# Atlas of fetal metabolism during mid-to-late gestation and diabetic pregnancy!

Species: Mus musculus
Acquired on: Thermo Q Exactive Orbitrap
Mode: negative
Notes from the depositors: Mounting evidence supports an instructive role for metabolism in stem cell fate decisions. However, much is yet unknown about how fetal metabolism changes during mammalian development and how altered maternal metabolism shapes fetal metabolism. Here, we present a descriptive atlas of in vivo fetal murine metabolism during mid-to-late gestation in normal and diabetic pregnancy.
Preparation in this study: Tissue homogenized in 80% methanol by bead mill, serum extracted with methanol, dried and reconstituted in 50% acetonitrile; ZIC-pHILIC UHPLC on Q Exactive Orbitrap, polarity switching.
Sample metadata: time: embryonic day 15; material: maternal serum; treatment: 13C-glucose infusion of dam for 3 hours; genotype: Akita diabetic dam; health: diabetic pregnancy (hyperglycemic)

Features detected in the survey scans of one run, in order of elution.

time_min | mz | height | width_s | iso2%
2.29 | 172.964 | 1.9e5 | 15 | -
2.29 | 172.930 | 1.4e5 | 23 | -
2.29 | 172.039 | 1.0e5 | 24 | -
2.29 | 148.980 | 9.8e4 | 18 | -
2.29 | 242.006 | 7.4e4 | 30 | -
2.29 | 249.033 | 6.3e4 | 39 | -
2.29 | 255.343 | 5.8e4 | 30 | -
2.29 | 243.022 | 5.0e4 | 15 | -
2.29 | 101.048 | 4.2e4 | 21 | -
2.39 | 187.115 | 2.2e5 | 60 | -
2.39 | 182.954 | 9.4e4 | 33 | -
2.39 | 227.234 | 7.4e4 | 18 | -
2.39 | 255.272 | 7.4e4 | 18 | -
2.39 | 135.065 | 5.6e4 | 33 | -
2.39 | 454.315 | 5.5e4 | 39 | -
2.44 | 173.985 | 9.6e4 | 27 | -
2.44 | 89.059 | 8.3e4 | 30 | -
2.44 | 415.080 | 8.0e4 | 24 | -
2.44 | 139.005 | 5.9e4 | 36 | -
2.44 | 200.091 | 5.0e4 | 105 | -
2.48 | 245.092 | 1.8e5 | 51 | -
2.48 | 727.370 | 1.7e5 | 36 | -
2.48 | 182.897 | 1.4e5 | 44 | -
2.48 | 138.018 | 1.0e5 | 79 | -
2.48 | 179.053 | 6.5e4 | 45 | -
2.48 | 98.023 | 5.1e4 | 302 | -
2.48 | 185.044 | 4.0e4 | 74 | -
2.48 | 185.153 | 3.9e4 | 27 | -
2.48 | 241.143 | 3.0e4 | 61 | -
2.54 | 241.082 | 3.4e5 | 39 | -
2.54 | 280.386 | 5.1e4 | 27 | -
2.54 | 304.077 | 4.4e4 | 30 | -
2.54 | 109.028 | 4.3e4 | 18 | -
2.54 | 337.037 | 3.9e4 | 24 | -
2.54 | 127.050 | 3.3e4 | 33 | -
2.54 | 390.107 | 3.1e4 | 24 | -
2.59 | 99.007 | 1.2e5 | 48 | -
2.59 | 165.021 | 7.6e4 | 42 | -
2.59 | 277.058 | 5.7e4 | 33 | -
2.59 | 187.060 | 5.3e4 | 116 | -
2.64 | 121.039 | 2.8e5 | 30 | -
2.64 | 183.029 | 1.1e5 | 33 | -
2.64 | 98.954 | 1.1e5 | 18 | -
2.64 | 182.954 | 9.3e4 | 48 | -
2.64 | 118.057 | 7.9e4 | 51 | -
2.64 | 217.070 | 3.8e4 | 55 | -
2.68 | 144.065 | 2.8e5 | 51 | -
2.68 | 426.284 | 1.5e5 | 45 | -
2.68 | 321.146 | 3.1e4 | 21 | -
2.74 | 188.070 | 3.6e5 | 43 | -
2.74 | 728.373 | 7.4e4 | 36 | -
2.74 | 173.044 | 6.1e4 | 134 | -
2.74 | 232.060 | 4.9e4 | 36 | -
2.79 | 151.050 | 4.5e5 | 33 | -
2.79 | 176.037 | 2.9e5 | 48 | -
2.79 | 98.947 | 8.1e4 | 15 | -
2.79 | 672.400 | 7.0e4 | 45 | -
2.79 | 235.117 | 5.3e4 | 39 | -
2.79 | 174.112 | 4.5e4 | 36 | -
2.79 | 125.023 | 4.1e4 | 55 | -
2.79 | 637.338 | 3.9e4 | 15 | -
2.79 | 219.086 | 2.8e4 | 75 | -
2.83 | 242.982 | 3.7e5 | 49 | -
2.83 | 101.023 | 1.9e5 | 100 | -
2.83 | 361.044 | 1.6e5 | 64 | -
2.83 | 263.058 | 1.3e5 | 48 | -
2.83 | 186.076 | 6.5e4 | 55 | -
2.83 | 146.026 | 5.3e4 | 42 | -
2.83 | 87.035 | 4.7e4 | 37 | -
2.83 | 167.046 | 4.4e4 | 46 | -
2.83 | 136.039 | 2.1e4 | 69 | -
2.88 | 183.027 | 9.5e4 | 31 | -
2.88 | 208.094 | 4.9e4 | 39 | -
2.88 | 220.060 | 4.8e4 | 52 | -
2.88 | 151.005 | 4.7e4 | 34 | -
2.88 | 182.978 | 3.7e4 | 12 | -
2.88 | 160.990 | 3.0e4 | 15 | -
2.88 | 97.064 | 2.8e4 | 12 | -
2.88 | 284.086 | 2.6e4 | 47 | -
2.93 | 202.049 | 3.2e5 | 34 | -
2.93 | 138.054 | 2.3e5 | 46 | -
2.93 | 188.001 | 1.9e5 | 28 | -
2.93 | 199.060 | 1.8e5 | 21 | -
2.93 | 124.990 | 1.8e5 | 31 | -
2.93 | 155.070 | 1.5e5 | 21 | -
2.93 | 154.062 | 8.6e4 | 15 | -
2.93 | 177.021 | 6.5e4 | 37 | -
2.93 | 153.031 | 5.7e4 | 47 | -
2.93 | 87.053 | 4.6e4 | 37 | -
2.93 | 229.118 | 3.7e4 | 55 | -
2.93 | 280.316 | 3.1e4 | 12 | -
2.93 | 239.996 | 3.1e4 | 31 | -
2.93 | 459.092 | 3.1e4 | 19 | -
2.93 | 184.953 | 2.8e4 | 53 | -
2.93 | 114.067 | 2.4e4 | 44 | -
2.99 | 142.049 | 3.4e5 | 49 | -
2.99 | 182.898 | 1.2e5 | 46 | -
2.99 | 191.081 | 8.0e4 | 46 | -
2.99 | 231.076 | 7.7e4 | 46 | -
2.99 | 211.036 | 6.5e4 | 46 | -
2.99 | 143.033 | 5.8e4 | 108 | -
2.99 | 137.034 | 5.4e4 | 53 | -
2.99 | 182.944 | 3.4e4 | 22 | -
2.99 | 169.016 | 2.7e4 | 34 | -
3.04 | 119.070 | 2.1e5 | 34 | -
3.04 | 182.938 | 1.1e5 | 16 | -
3.04 | 283.081 | 8.6e4 | 53 | -
3.04 | 713.355 | 8.0e4 | 28 | -
3.04 | 113.034 | 4.5e4 | 40 | -
3.04 | 186.055 | 3.4e4 | 44 | -
3.04 | 401.064 | 2.8e4 | 16 | -
3.04 | 270.101 | 2.5e4 | 28 | -
3.04 | 471.055 | 2.1e4 | 16 | -
3.09 | 227.066 | 2.4e5 | 35 | -
3.09 | 232.118 | 3.7e4 | 59 | -
3.09 | 152.045 | 3.0e4 | 38 | -
3.09 | 447.073 | 2.7e4 | 22 | -
3.09 | 204.074 | 2.6e4 | 25 | -
3.09 | 145.013 | 2.6e4 | 41 | -
3.09 | 252.086 | 2.1e4 | 44 | -
3.14 | 151.015 | 8.7e4 | 53 | -
3.14 | 704.390 | 3.6e4 | 44 | -
3.14 | 166.029 | 2.6e4 | 84 | -
3.14 | 133.051 | 2.5e4 | 41 | -
3.14 | 359.029 | 2.1e4 | 41 | -
3.20 | 133.990 | 1.9e5 | 32 | -
3.20 | 445.077 | 9.2e4 | 31 | -
3.20 | 415.152 | 6.8e4 | 41 | -
3.20 | 432.139 | 6.5e4 | 25 | -
3.20 | 290.062 | 4.8e4 | 31 | -
3.20 | 203.001 | 4.4e4 | 35 | -
3.20 | 233.011 | 4.3e4 | 41 | -
3.20 | 116.927 | 3.9e4 | 116 | -
3.20 | 204.096 | 3.7e4 | 35 | -
3.20 | 249.048 | 3.5e4 | 32 | -
3.20 | 203.988 | 3.4e4 | 35 | -
3.20 | 197.962 | 3.1e4 | 29 | -
3.20 | 204.912 | 2.1e4 | 47 | -
3.20 | 242.021 | 1.9e4 | 25 | -
3.20 | 261.087 | 1.9e4 | 28 | -
3.25 | 182.954 | 9.1e4 | 103 | -
3.25 | 227.996 | 5.6e4 | 35 | -
3.25 | 215.066 | 3.4e4 | 140 | -
3.25 | 204.055 | 2.9e4 | 35 | -
3.25 | 266.040 | 2.6e4 | 35 | -
3.25 | 392.964 | 2.3e4 | 32 | -
3.30 | 222.076 | 1.4e5 | 54 | -
3.30 | 188.091 | 1.2e5 | 161 | -
3.30 | 226.047 | 1.2e5 | 38 | -
3.30 | 183.029 | 1.1e5 | 35 | -
3.30 | 390.967 | 6.9e4 | 44 | -
3.30 | 252.073 | 6.6e4 | 51 | -
3.30 | 378.030 | 4.2e4 | 32 | -
3.30 | 436.112 | 4.1e4 | 38 | -
3.30 | 208.027 | 2.3e4 | 32 | -
3.30 | 162.021 | 2.2e4 | 32 | -
3.30 | 404.026 | 1.9e4 | 19 | -
3.35 | 136.990 | 8.8e4 | 38 | -
3.35 | 158.060 | 4.0e4 | 35 | -
3.35 | 182.974 | 3.3e4 | 56 | -
3.35 | 204.075 | 3.2e4 | 28 | -
3.35 | 152.001 | 2.1e4 | 25 | -
3.35 | 240.123 | 1.8e4 | 25 | -
3.41 | 440.075 | 1.6e5 | 22 | -
3.41 | 188.034 | 4.3e4 | 84 | -
3.41 | 265.057 | 3.3e4 | 60 | -
3.41 | 439.056 | 2.6e4 | 16 | -
3.41 | 94.969 | 2.3e4 | 66 | -
3.46 | 211.966 | 7.5e4 | 22 | -
3.46 | 212.082 | 5.6e4 | 22 | -
3.46 | 182.044 | 3.1e4 | 63 | -
3.46 | 200.001 | 2.9e4 | 67 | -
3.46 | 249.957 | 2.5e4 | 25 | -
3.46 | 507.949 | 2.1e4 | 19 | -
3.51 | 179.033 | 3.8e5 | 38 | -
3.51 | 423.088 | 1.3e5 | 31 | -
3.51 | 182.988 | 1.1e5 | 89 | -
3.51 | 446.992 | 6.5e4 | 22 | -
3.51 | 273.976 | 3.5e4 | 32 | -
3.51 | 213.000 | 3.5e4 | 22 | -
3.51 | 454.091 | 2.1e4 | 16 | -
3.51 | 122.031 | 1.7e4 | 31 | -
3.51 | 410.040 | 1.5e4 | 47 | -
3.56 | 233.983 | 1.3e5 | 28 | -
3.56 | 259.013 | 1.1e5 | 57 | -
3.56 | 131.033 | 7.9e4 | 105 | -
3.56 | 431.110 | 6.3e4 | 25 | -
3.56 | 211.920 | 5.8e4 | 22 | -
3.56 | 212.009 | 4.5e4 | 22 | -
3.56 | 215.102 | 4.4e4 | 66 | -
3.56 | 439.039 | 3.7e4 | 22 | -
3.56 | 132.043 | 2.4e4 | 29 | -
3.56 | 456.020 | 2.4e4 | 13 | -
3.56 | 128.940 | 1.8e4 | 19 | -
3.56 | 142.086 | 1.6e4 | 38 | -
3.56 | 177.091 | 1.5e4 | 22 | -
3.56 | 463.942 | 1.4e4 | 12 | -
3.62 | 90.017 | 1.4e5 | 41 | -
3.62 | 385.966 | 7.4e4 | 25 | -
3.62 | 122.023 | 6.5e4 | 50 | -
